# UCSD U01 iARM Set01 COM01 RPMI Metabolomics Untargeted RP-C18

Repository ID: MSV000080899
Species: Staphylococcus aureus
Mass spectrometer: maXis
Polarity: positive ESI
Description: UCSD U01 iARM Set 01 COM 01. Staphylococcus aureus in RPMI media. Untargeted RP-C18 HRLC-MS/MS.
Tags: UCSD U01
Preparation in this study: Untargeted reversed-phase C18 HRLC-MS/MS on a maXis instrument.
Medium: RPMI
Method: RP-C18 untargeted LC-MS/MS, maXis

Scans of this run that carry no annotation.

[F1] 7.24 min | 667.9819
117.0963 (100); 175.1389 (65); 233.1789 (58); 229.1587 (26); 118.0974 (25); 291.2195 (23); 255.1601 (20); 389.2522 (18); 313.2001 (17); 115.0808 (16); 390.2590 (16)

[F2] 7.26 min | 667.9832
117.0966 (100); 175.1373 (41); 233.1819 (23); 186.1303 (19); 313.1963 (19); 176.1416 (15); 204.1592 (14)

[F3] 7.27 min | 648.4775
117.0957 (100); 147.1231 (87); 441.2935 (83); 347.1804 (80); 291.1186 (75); 175.1372 (57); 244.1353 (48); 348.1833 (39); 442.3007 (37); 385.2358 (36); 591.4035 (34); 157.1264 (33); 592.3847 (29)

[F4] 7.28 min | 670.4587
670.4597 (100); 117.0966 (11); 175.1384 (7); 447.2976 (4); 186.1285 (4); 233.1802 (4); 389.2503 (4); 667.7925 (4); 229.1563 (4); 505.3422 (3); 313.2013 (3); 440.2576 (3)

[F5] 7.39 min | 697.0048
117.0968 (100); 175.1373 (39); 233.1796 (33); 371.2426 (18); 389.2609 (16); 621.4248 (16)

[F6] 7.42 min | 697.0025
117.0961 (100); 233.1796 (66); 175.1366 (60); 291.2187 (24); 115.0789 (22); 313.2033 (18); 621.4119 (18); 234.1864 (16); 186.1345 (14); 81.0367 (13)

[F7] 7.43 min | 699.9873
699.9805 (100); 117.0966 (10); 175.1373 (7); 233.1798 (6); 698.4720 (4); 371.2447 (4); 389.2550 (3); 447.2968 (2); 313.1968 (2)

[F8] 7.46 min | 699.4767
699.4792 (100); 117.0964 (7); 175.1399 (5); 389.2516 (3); 447.2989 (3); 563.3740 (3); 313.1965 (2); 359.0364 (2); 331.2110 (2); 621.4127 (2); 487.3219 (2)

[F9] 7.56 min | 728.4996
728.5020 (100); 117.0960 (9); 233.1786 (6); 175.1376 (4); 176.1416 (2); 244.1724 (2); 255.1631 (2)

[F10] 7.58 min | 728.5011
728.5020 (100); 175.1378 (8); 117.0956 (6); 233.1806 (4); 186.1300 (3); 313.2008 (2); 255.1614 (2); 389.2513 (1); 563.3825 (1); 331.2067 (1); 291.2202 (1); 99.0889 (1); 387.2467 (1); 81.0392 (1)

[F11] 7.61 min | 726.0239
117.0963 (100); 175.1362 (63); 115.0798 (27); 233.1783 (27); 447.2956 (24); 291.2196 (20); 186.1280 (13); 389.2601 (12); 685.4322 (11); 314.2068 (10); 176.1392 (10); 679.4622 (10); 505.3405 (9); 157.1076 (9)

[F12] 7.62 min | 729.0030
729.0034 (100); 727.4960 (10); 117.0958 (9); 175.1373 (5); 186.1270 (3); 233.1777 (2); 429.2834 (2); 331.2097 (2); 389.2490 (2); 505.3315 (2); 563.3736 (2); 313.2041 (2); 603.4076 (2); 685.4345 (2)

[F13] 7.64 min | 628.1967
355.0726 (100); 223.0682 (57); 299.0648 (52); 285.0134 (43); 356.0732 (38); 225.0473 (29); 359.0311 (25); 371.1045 (22); 357.0705 (18); 300.0661 (15); 224.0690 (13); 281.0533 (12); 286.0141 (11); 167.0603 (10)

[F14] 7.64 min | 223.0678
209.0159 (100); 207.0368 (45); 191.0020 (26); 210.0183 (15); 189.0310 (15); 196.9777 (10); 181.0784 (9); 192.9979 (9)

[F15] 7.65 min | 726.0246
117.0977 (100); 175.1386 (75); 115.0811 (37); 157.1077 (34); 233.1796 (25); 291.2218 (25); 204.1582 (21); 447.3004 (21); 389.2509 (18)

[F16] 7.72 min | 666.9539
87.0504 (100); 646.4244 (44); 117.0978 (34); 646.9357 (34); 229.1560 (27); 622.0308 (26); 203.1302 (22)

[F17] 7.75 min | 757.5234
757.5215 (100); 175.1370 (9); 117.0962 (8); 233.1795 (6); 291.2169 (3); 186.1255 (3); 429.2837 (3); 313.2033 (2); 389.2554 (2); 712.3877 (2); 713.3900 (2); 344.1837 (2); 115.0825 (1); 255.1630 (1)

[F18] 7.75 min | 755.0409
711.3824 (100); 175.1369 (90); 117.0968 (89); 710.3859 (49); 712.3813 (43); 233.1772 (36); 291.2215 (25); 713.3753 (19); 115.0812 (18); 186.1307 (17); 313.1981 (15); 389.2537 (13); 487.3219 (13); 661.4585 (12)

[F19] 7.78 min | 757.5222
757.5225 (100); 117.0958 (12); 175.1375 (10); 233.1784 (4); 344.1829 (3); 186.1298 (2); 313.2011 (2); 331.2114 (2); 447.2974 (2); 255.1616 (2); 563.3705 (2); 215.1508 (2); 545.3745 (2); 291.2196 (2)

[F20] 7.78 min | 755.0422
117.0948 (100); 711.3838 (96); 175.1373 (59); 710.3883 (42); 712.3834 (38); 233.1785 (37); 186.1294 (35); 291.2198 (20); 447.2940 (16); 344.1891 (16); 215.1489 (12); 737.4954 (12); 313.1983 (11); 234.1760 (11)

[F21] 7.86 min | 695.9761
87.0501 (100); 675.4561 (47); 203.1337 (45); 475.2863 (25)

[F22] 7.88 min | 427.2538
213.0105 (100); 229.0058 (85); 197.0157 (80); 427.2528 (73); 198.9958 (68); 214.9891 (52); 195.0000 (48); 179.0069 (40); 265.0806 (37); 281.0732 (36); 180.9857 (35); 247.0151 (30); 232.9991 (27); 230.0091 (21)

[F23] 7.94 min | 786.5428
786.5430 (100); 175.1369 (11); 117.0966 (9); 233.1785 (6); 313.2013 (2); 215.1473 (2); 176.1417 (2); 371.2413 (2); 115.0819 (2); 186.1295 (2); 447.2950 (2); 331.2110 (2); 99.0887 (1); 255.1582 (1)

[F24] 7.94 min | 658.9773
157.1278 (100); 175.1364 (45); 245.1204 (38); 99.0889 (31); 655.9525 (26)

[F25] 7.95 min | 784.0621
117.0962 (100); 175.1378 (79); 233.1801 (28); 291.2184 (25); 186.1282 (24); 389.2527 (13); 255.1601 (13); 313.2021 (12); 115.0772 (12); 661.4594 (12); 371.2396 (12); 215.1500 (11); 234.1807 (10); 244.1744 (10)

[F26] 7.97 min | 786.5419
786.5430 (100); 175.1370 (6); 117.0950 (5); 233.1806 (4); 186.1293 (3); 371.2476 (2); 331.2169 (2); 487.3158 (2); 313.2015 (1); 215.1442 (1); 87.0530 (1); 157.1101 (1); 176.1440 (1); 429.2868 (1)

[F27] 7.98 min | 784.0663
175.1373 (100); 117.0962 (87); 233.1783 (78); 186.1302 (28); 291.2205 (26); 313.2043 (20); 389.2563 (16); 255.1619 (16); 505.3357 (14); 737.5117 (14); 215.1484 (14)

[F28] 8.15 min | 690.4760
690.4750 (100); 687.1461 (15); 157.1277 (12); 686.8090 (10); 687.4819 (9); 215.1721 (5); 206.1431 (4); 687.0562 (3)

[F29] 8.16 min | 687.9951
157.1283 (100); 99.0856 (51); 158.1319 (50); 686.4567 (50); 355.0806 (40); 233.1752 (37); 429.2919 (36)

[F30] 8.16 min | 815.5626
815.5627 (100); 117.0964 (11); 186.1281 (7); 175.1387 (7); 233.1784 (4); 215.1511 (3); 389.2522 (2); 291.2197 (2); 81.0364 (2); 429.2804 (2); 371.2480 (2); 176.1386 (1); 505.3332 (1); 273.1883 (1)

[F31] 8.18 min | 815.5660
815.5634 (100); 117.0959 (10); 175.1367 (9); 186.1301 (7); 233.1803 (5); 429.2827 (2); 215.1493 (2); 737.5010 (2); 255.1616 (2); 115.0813 (2); 813.0795 (2); 447.2984 (2); 176.1382 (2)

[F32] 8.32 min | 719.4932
719.4964 (100); 551.3293 (13); 157.1267 (10); 607.3990 (10); 663.4505 (7); 99.0872 (5); 664.4443 (4); 495.2586 (4); 496.2756 (4)

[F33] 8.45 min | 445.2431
443.3377 (100); 445.2429 (32); 352.6821 (13); 399.2418 (10); 353.6763 (10); 353.1857 (6); 354.1873 (5)

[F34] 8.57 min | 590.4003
590.4020 (100); 587.5497 (66); 588.5533 (34); 117.0965 (8); 588.8886 (5)

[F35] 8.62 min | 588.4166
117.0973 (100)

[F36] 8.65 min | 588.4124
474.3130 (100); 429.2851 (69); 565.3912 (67)

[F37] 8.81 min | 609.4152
609.4161 (100); 175.1405 (7); 117.0952 (6); 176.0700 (3)

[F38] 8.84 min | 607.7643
605.4191 (100); 117.0960 (64); 604.4202 (37); 313.2046 (32); 389.2508 (31)

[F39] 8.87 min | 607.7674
117.0960 (100); 605.4238 (82); 605.3738 (69); 175.1367 (66); 496.8290 (50); 371.2410 (47); 429.2910 (46); 255.1598 (44)

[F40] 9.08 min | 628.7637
628.7648 (100); 355.0734 (11); 117.0962 (9); 175.1365 (8); 356.0757 (6); 285.0119 (5); 223.0683 (5); 291.2134 (5); 233.1768 (4)

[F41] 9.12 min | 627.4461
624.0378 (100); 355.0717 (36); 175.1359 (33); 117.0969 (30); 447.2925 (25); 157.1047 (22); 233.1792 (22); 603.4108 (18); 625.0306 (18); 313.2067 (17)

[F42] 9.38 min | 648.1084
648.1107 (100); 117.0964 (13); 175.1358 (7); 608.4269 (6); 233.1787 (6); 609.4371 (6); 389.2574 (5); 115.0783 (5); 646.4386 (5); 176.1420 (5); 99.0875 (5); 176.0656 (4)

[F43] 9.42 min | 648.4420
648.4436 (100); 117.0946 (7); 608.4218 (7); 233.1782 (5); 175.1327 (5); 487.3298 (4); 646.9321 (4); 186.1287 (4); 646.4269 (3)

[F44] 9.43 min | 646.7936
233.1759 (100); 175.1409 (84); 117.0945 (74); 351.2330 (57); 429.2803 (50); 608.4275 (43); 215.1469 (36); 186.1265 (35)

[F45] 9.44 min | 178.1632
149.1248 (100); 178.1627 (41); 148.1166 (14); 134.1029 (9); 150.1290 (5); 135.1085 (5)

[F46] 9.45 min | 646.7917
117.0956 (100); 175.1361 (51); 233.1787 (46); 371.2403 (44); 621.4195 (40); 389.2570 (36); 291.2181 (36); 255.1582 (36); 438.7906 (31); 563.3760 (30)

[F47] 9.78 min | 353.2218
230.1433 (100); 148.0918 (67); 231.1442 (19); 124.0926 (14); 90.9820 (7); 216.9268 (5); 125.0965 (5); 149.0950 (5)

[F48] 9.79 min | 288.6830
110.0764 (100); 124.0915 (56); 223.1599 (50); 178.1372 (38); 148.0921 (27); 165.1167 (22); 116.0756 (22); 251.1529 (18); 70.0715 (14); 111.0791 (13); 189.1182 (13); 166.1031 (11); 93.0506 (9); 83.0659 (9)

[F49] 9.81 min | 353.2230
230.1445 (100); 148.0909 (41); 231.1446 (14); 124.0912 (11); 230.1030 (6); 70.0731 (5)
